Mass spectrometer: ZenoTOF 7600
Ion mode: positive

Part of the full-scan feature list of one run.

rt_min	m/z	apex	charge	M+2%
4.52	1005.531	7.1e4	-	-
4.52	1065.851	7.1e4	-	-
4.52	887.234	7.0e4	-	-
4.52	1005.465	6.6e4	-	-
4.52	878.172	6.4e4	-	-
4.52	1147.608	6.4e4	-	-
4.52	942.623	6.3e4	-	-
4.52	837.998	6.3e4	3	-
4.52	746.446	6.2e4	-	-
4.52	932.432	6.2e4	2	-
4.52	994.527	6.2e4	3	-
4.52	1147.685	6.1e4	-	-
4.52	887.587	6.0e4	-	-
4.52	1657.097	5.7e4	-	-
4.52	1656.986	5.7e4	1	-
4.52	746.497	5.6e4	-	-
4.52	1675.437	5.6e4	-	-
4.52	1507.793	5.5e4	-	-
4.52	1147.839	5.5e4	-	-
4.52	838.388	5.5e4	-	-
4.52	1005.797	5.4e4	-	-
4.52	1507.894	5.4e4	-	-
4.52	754.399	5.4e4	-	-
4.52	829.441	5.4e4	-	-
4.52	1243.157	5.4e4	-	-
4.52	1243.408	5.3e4	-	-
4.52	1077.355	5.3e4	-	-
4.52	1243.073	5.2e4	-	-
4.52	785.364	5.2e4	1	-
4.52	1356.171	5.2e4	-	-
4.52	995.061	5.2e4	-	-
4.52	1675.327	5.1e4	-	-
4.52	932.995	5.1e4	-	-
4.52	1077.499	5.1e4	-	-
4.52	1147.530	5.1e4	-	-
4.52	1065.565	5.0e4	2	-
4.52	794.316	5.0e4	-	-
4.52	1077.283	4.9e4	-	-
4.52	1147.762	4.9e4	-	-
4.52	1160.074	4.9e4	-	-
4.52	887.176	4.8e4	-	-
4.52	887.706	4.7e4	-	-
4.52	1147.454	4.5e4	-	-
4.52	1657.764	4.4e4	-	-
4.52	1160.150	4.4e4	-	-
4.52	785.839	4.4e4	-	-
4.52	1492.089	4.4e4	-	-
4.52	1005.866	4.3e4	-	-
4.52	1160.227	4.3e4	-	-
4.52	1491.289	4.3e4	2	-
4.52	1491.990	4.3e4	-	-
4.52	1356.354	4.3e4	-	-
4.52	754.349	4.2e4	-	-
4.52	1355.990	4.1e4	-	-
4.52	1675.104	4.1e4	1	-
4.52	1160.305	4.0e4	-	-
4.52	1077.425	4.0e4	-	-
4.52	1077.210	3.9e4	-	-
4.52	1675.659	3.9e4	-	-
4.52	1370.903	3.9e4	-	-
4.52	994.461	3.9e4	3	-
4.52	746.547	3.8e4	-	-
4.52	754.601	3.8e4	-	-
4.52	1065.493	3.6e4	2	-
4.52	932.369	3.6e4	-	-
4.52	1356.446	3.6e4	-	-
4.52	1256.997	3.6e4	-	-
4.52	1147.993	3.6e4	-	-
4.52	1243.492	3.5e4	-	-
4.52	754.299	3.5e4	-	-
4.52	1355.899	3.5e4	-	-
4.52	1508.294	3.4e4	-	-
4.52	1370.996	3.3e4	-	-
4.52	1159.996	3.2e4	-	-
4.52	1256.913	3.0e4	-	-
4.52	878.232	3.0e4	-	-
4.52	1242.991	2.9e4	3	-
4.52	1077.140	2.9e4	2	-
4.52	1243.576	2.9e4	-	-
4.52	1256.579	2.9e4	-	-
4.52	1370.813	2.8e4	-	-
4.52	1005.931	2.8e4	-	-
4.52	710.951	2.8e4	-	-
4.52	1507.494	2.6e4	2	-
4.52	710.759	2.6e4	-	-
4.52	1371.086	2.6e4	-	-
4.52	1005.331	2.6e4	3	-
4.52	1066.138	2.6e4	-	-
4.52	837.889	2.6e4	-	-
4.52	1159.844	2.5e4	-	-
4.52	829.553	2.4e4	-	-
4.52	887.765	2.4e4	-	-
4.52	1675.772	2.4e4	-	-
4.52	1674.882	2.3e4	3	-
4.52	1256.495	2.3e4	3	-
4.52	847.168	2.2e4	-	-
4.52	718.572	2.2e4	-	-
4.52	1370.630	2.1e4	-	-
4.52	754.700	2.1e4	-	-
4.52	838.556	2.1e4	-	-
4.52	933.121	2.1e4	-	-
4.52	952.939	2.0e4	-	-
4.52	878.290	2.0e4	-	-
4.52	1371.179	2.0e4	-	-
4.52	710.711	1.9e4	3	-
4.52	1508.395	1.9e4	-	-
4.52	896.825	1.9e4	-	-
4.52	794.473	1.8e4	-	-
4.52	1148.069	1.8e4	-	-
4.52	1256.410	1.7e4	3	-
4.52	953.065	1.7e4	-	-
4.52	802.633	1.7e4	-	-
4.52	877.524	1.6e4	-	-
4.52	746.096	1.5e4	-	-
4.52	802.527	1.5e4	-	-
4.52	847.224	1.4e4	-	-
4.52	953.002	1.3e4	-	-
4.52	1243.742	1.2e4	-	-
4.52	1160.613	1.2e4	-	-
4.52	785.998	1.2e4	-	-
4.52	896.767	1.1e4	-	-
4.52	1243.826	1.1e4	-	-
4.52	718.429	1.1e4	3	-
4.52	811.218	9.6e3	-	-
4.52	1884.618	9.5e3	-	-
4.52	1864.112	9.5e3	-	-
4.52	793.790	9.2e3	-	-
4.52	710.665	8.8e3	-	-
4.52	1864.611	8.6e3	-	-
4.52	794.528	8.4e3	-	-
4.52	1523.796	8.0e3	2	-
4.52	802.794	7.7e3	-	-
4.52	906.651	7.5e3	-	-
4.52	1693.333	7.4e3	-	-
4.52	762.604	7.1e3	-	-
4.52	1077.855	6.5e3	-	-
4.52	1371.451	5.6e3	-	-
4.52	1711.227	5.5e3	-	-
4.52	1711.559	5.4e3	-	-
4.52	1884.993	4.9e3	-	-
4.52	878.407	4.7e3	-	-
4.52	1884.367	4.7e3	-	-
4.53	829.107	1.4e5	-	-
4.53	878.054	9.9e4	-	-
4.53	1657.320	8.3e4	-	-
4.53	1657.430	7.6e4	-	-
4.53	785.786	6.1e4	-	-
4.53	794.210	6.0e4	-	-
4.53	1243.241	5.6e4	-	-
4.53	1356.081	5.6e4	-	-
4.53	746.246	5.5e4	-	-
4.53	1491.389	5.3e4	2	-
4.53	1657.654	4.9e4	-	-
4.53	1356.261	4.7e4	-	-
4.53	829.498	4.1e4	-	-
4.53	1147.376	3.9e4	-	-
4.53	877.585	3.8e4	-	-
4.53	1147.915	3.7e4	-	-
4.53	1492.190	3.2e4	-	-
4.53	785.312	3.1e4	-	-
4.53	754.649	2.8e4	-	-
4.53	1160.380	2.4e4	-	-
4.53	1066.209	1.9e4	-	-
4.53	943.187	1.8e4	-	-
4.53	933.181	1.6e4	-	-
4.53	1066.281	1.6e4	-	-
4.53	785.944	1.5e4	-	-
4.53	871.432	1.5e4	1	-
4.53	1356.629	1.5e4	-	-
4.53	995.328	1.4e4	-	-
4.53	942.439	1.2e4	-	-
4.53	1016.536	1.1e4	-	-
4.53	1356.717	1.1e4	-	-
4.53	754.200	1.1e4	-	-
4.53	1016.266	1.1e4	-	-
4.53	1005.197	1.0e4	-	-
4.53	1077.785	1.0e4	-	-
4.53	856.170	1.0e4	-	-
4.53	762.551	9.9e3	-	-
4.53	678.542	8.8e3	-	-
4.53	1524.201	8.1e3	-	-
4.53	1540.201	7.7e3	-	-
4.53	1257.247	7.7e3	-	-
4.53	1884.493	7.6e3	-	-
4.53	786.050	6.9e3	-	-
4.53	1884.742	6.2e3	-	-
4.53	1863.862	5.7e3	2	-
4.53	1663.314	4.8e3	-	-
4.54	710.902	3.0e4	-	-
4.54	746.597	2.6e4	-	-
4.54	1356.537	2.6e4	-	-
4.54	746.648	1.7e4	-	-
4.54	878.351	1.2e4	-	-
4.54	933.247	6.3e3	-	-
4.54	1148.301	5.4e3	-	-
4.55	1242.492	5.4e3	-	-
4.55	1355.441	3.8e3	-	-
4.57	680.360	2.4e3	-	-
4.58	1146.990	2.6e3	-	-
4.58	1146.913	2.4e3	-	-
